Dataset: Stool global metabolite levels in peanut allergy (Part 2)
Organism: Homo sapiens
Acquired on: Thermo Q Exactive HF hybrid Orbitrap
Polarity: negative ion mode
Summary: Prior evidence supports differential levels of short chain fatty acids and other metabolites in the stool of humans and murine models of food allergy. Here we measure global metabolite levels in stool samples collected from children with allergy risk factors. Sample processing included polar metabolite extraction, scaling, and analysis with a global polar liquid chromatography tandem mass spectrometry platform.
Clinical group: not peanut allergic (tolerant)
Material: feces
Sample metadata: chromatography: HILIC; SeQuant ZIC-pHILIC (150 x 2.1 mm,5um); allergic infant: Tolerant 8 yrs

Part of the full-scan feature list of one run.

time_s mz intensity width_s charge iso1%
661 261.0616 8.9e5 18 1 7
664 189.0625 1.3e6 14 1 3
664 195.0506 5.0e5 22 1 5
665 121.0286 6.7e5 8 - -
666 165.0186 9.2e6 15 1 5
668 231.0985 3.2e6 32 - -
668 88.0540 4.9e5 5 - -
668 305.1354 4.2e5 18 1 14
670 187.0608 7.3e5 13 - -
672 88.0541 6.4e5 9 - -
673 88.0393 4.6e7 17 1 3
673 101.0234 6.6e5 20 - -
673 189.0763 3.8e5 15 1 12
674 242.0517 2.8e6 19 - -
674 113.0235 9.9e5 20 1 4
674 175.0607 9.5e5 35 1 6
674 71.0127 7.6e5 19 - -
674 268.1038 3.8e5 13 1 9
676 179.0556 4.0e6 20 1 4
676 193.0348 1.3e6 17 - -
676 323.0620 9.4e5 15 1 9
676 230.0668 8.4e5 24 1 9
676 88.0243 6.4e5 13 - -
676 359.1195 4.4e5 16 1 11
676 170.0454 4.3e5 15 1 4
676 143.0343 4.2e5 32 1 8
677 200.0560 2.4e6 13 - -
677 119.0342 3.9e5 22 - -
680 88.0545 4.2e5 17 - -
681 188.0560 4.4e7 14 1 7
681 161.0448 3.9e6 14 1 3
681 173.0451 5.8e5 17 - -
682 145.0498 4.8e6 13 1 3
682 218.0666 5.2e5 49 1 8
684 188.1021 3.7e5 11 1 7
686 210.0405 1.4e6 16 1 8
686 267.0987 8.0e5 14 - -
690 145.0610 6.1e6 15 1 3
690 309.0828 5.1e5 34 - -
690 180.0297 4.9e5 15 - -
692 187.1084 2.5e6 13 1 4
692 223.1085 7.0e5 16 1 10
694 177.0399 3.9e6 18 1 3
699 200.0560 3.0e6 13 1 5
700 173.0561 7.1e6 14 1 3
700 146.0779 1.0e6 14 - -
700 246.0439 6.6e5 16 1 9
700 244.0460 4.5e5 12 1 9
702 94.9795 6.7e6 42 - -
702 240.0513 6.6e6 14 1 6
702 110.9842 5.1e6 17 - -
702 168.0272 2.2e6 20 1 5
702 146.0134 1.9e6 8 1 5
702 78.9579 4.3e5 16 - -
703 152.0589 5.9e5 12 - -
705 146.0450 1.9e8 15 1 6
705 102.0550 3.9e6 14 1 2
705 128.0344 3.8e6 14 1 3
705 315.0810 1.2e6 15 1 10
705 258.0383 1.1e6 11 1 6
705 293.0991 6.5e5 12 1 9
705 173.0927 3.8e5 16 - -
707 146.0766 1.8e6 12 1 6
707 146.0142 1.2e6 8 - -
708 147.0422 3.9e5 15 - -
710 182.0453 4.4e5 20 - -
710 159.0293 4.2e5 18 - -
710 231.0178 3.6e5 18 - -
710 339.0931 3.4e5 17 - -
710 166.0141 3.4e5 27 - -
713 174.0402 1.8e7 15 1 4
713 191.0556 4.7e5 35 1 5
714 186.0403 1.8e7 15 1 5
714 131.0341 1.6e7 21 1 3
714 116.0479 3.8e5 16 - -
715 116.0930 3.8e5 16 - -
717 116.0707 3.1e7 16 1 4
717 132.0563 4.7e5 7 - -
718 148.0326 7.3e5 13 1 16
718 132.0016 5.6e5 9 - -
718 266.0882 3.5e5 13 - -
720 132.0293 5.2e7 15 1 3
720 290.0882 1.5e6 15 1 11
722 154.0116 5.7e5 12 - -
722 132.0023 5.7e5 10 - -
722 132.0572 5.5e5 12 - -
722 137.0399 4.4e5 12 - -
722 156.0296 3.3e5 8 - -
723 218.0126 1.7e6 13 1 5
725 161.0449 2.8e6 26 1 3
725 474.1466 8.3e5 14 1 15
726 74.0237 4.7e6 15 - -
726 239.0673 1.5e6 13 1 8
726 297.0981 3.6e5 13 1 14
726 156.0297 3.3e5 5 - -
729 104.0343 2.4e6 10 1 1
730 188.9858 3.8e5 13 1 7
731 217.0828 1.4e6 11 1 6
732 90.9703 8.6e5 25 - -
732 216.0509 3.4e5 12 1 10
734 247.0933 3.4e5 16 1 10
737 223.0609 1.6e6 12 1 8
737 253.0564 6.9e5 14 1 9
737 116.9950 5.9e5 7 - -
737 147.0610 5.4e5 6 - -
738 174.0878 1.4e7 14 1 4
738 131.0817 2.1e6 13 1 3
740 73.0284 2.8e6 7 - -
742 117.0411 2.3e6 10 1 5
742 116.9953 1.4e6 11 1 7
742 147.0615 8.6e5 13 1 3
744 117.0183 1.9e8 14 1 5
744 147.0290 8.0e7 15 1 5
744 73.0284 3.1e6 9 1 2
744 99.0077 1.4e6 12 1 1
745 129.0184 3.7e6 14 1 2
746 116.9961 1.4e6 7 1 7
746 175.0243 9.4e5 18 1 7
748 489.1463 4.7e5 19 1 21
749 146.9965 8.2e5 14 - -
749 147.0605 6.2e5 11 - -
753 122.0238 3.3e6 19 - -
753 341.1090 2.1e6 19 - -
753 221.9718 1.0e6 16 1 6
753 117.0412 5.0e5 8 - -
755 166.0140 1.5e6 15 - -
759 218.0126 5.3e5 12 1 4
762 101.0234 6.0e5 14 1 2
764 145.0135 3.3e6 14 1 2
765 232.0285 2.2e6 13 1 5
775 389.1248 1.9e6 16 1 13
775 194.0581 1.0e6 16 2 14
777 103.0027 1.3e6 13 1 1
779 148.9908 3.3e5 11 1 3
785 247.0458 3.6e5 15 1 6
786 175.0243 3.9e5 18 - -
791 133.0133 2.0e7 14 1 4
791 115.0027 8.0e5 12 1 1
794 84.0080 8.9e5 321 - -
799 193.0350 6.5e5 42 - -
799 165.0187 4.5e5 11 - -
816 152.9856 7.1e6 14 1 2
832 175.0355 3.5e5 11 1 3
836 213.0072 4.2e5 14 1 3
853 203.0557 3.8e5 11 1 5
869 154.0139 4.2e5 13 1 2
887 88.9870 3.5e6 20 1 1
898 96.9590 7.4e6 14 - -
898 194.9270 5.4e5 7 - -
898 118.9411 4.6e5 14 - -
901 168.9629 3.4e5 8 1 1
916 191.0192 3.3e5 17 - -
920 175.0242 1.0e7 14 1 6
920 157.0136 4.4e5 11 1 3
927 96.9686 5.1e5 332 - -
1053 131.0816 2.0e6 23 1 3
1108 156.9424 5.1e5 231 - -
1150 146.9650 7.7e5 50 - -
1155 145.0973 2.6e7 21 1 7
1155 185.0902 5.3e5 24 - -
1155 229.0802 4.4e5 27 - -
1220 173.1037 1.0e6 25 1 4
1220 183.1121 3.9e5 23 - -
1341 93.0335 4.1e5 869 - -
1582 400.8677 3.3e5 48 - -
1584 156.9424 7.5e5 450 - -
1585 100.9845 7.4e6 48 1 0
1585 144.9745 4.1e6 48 - -
1585 166.9566 2.4e6 30 1 1
1585 122.9665 2.0e6 30 - -
1585 184.9674 1.2e6 28 - -
1585 162.9593 1.1e6 26 - -
1585 80.0107 4.2e5 33 - -
1587 188.9388 1.5e6 29 1 1
1587 228.9316 6.7e5 34 1 2
1633 94.9919 4.9e5 222 - -
1648 72.9686 5.2e5 6 - -
1659 138.9407 7.4e5 51 - -
1661 220.8869 1.7e6 34 1 2
1661 182.9307 1.3e6 51 - -
1666 200.9029 1.1e6 26 - -
1666 338.8153 4.0e5 21 - -
1666 320.8433 3.6e5 27 - -
1667 398.8176 5.1e5 21 1 6
1670 160.9486 2.3e7 34 1 2
1670 116.9585 1.9e7 35 1 1
1670 198.9048 9.3e6 27 1 1
1670 236.8610 7.7e6 23 - -
1670 139.9746 7.5e6 34 1 2
1670 95.9846 4.2e6 35 - -
1670 260.9057 3.4e6 26 1 2
1670 154.9146 3.2e6 27 - -
1670 72.9686 2.6e6 35 - -
1670 298.8616 1.9e6 22 1 4
1670 336.8175 1.8e6 21 1 3
1670 238.8591 1.3e6 21 1 2
1670 216.9155 7.9e5 23 1 2
1670 292.8276 4.4e5 22 - -
1671 436.7735 5.4e5 21 - -
1682 172.9164 8.1e5 48 - -
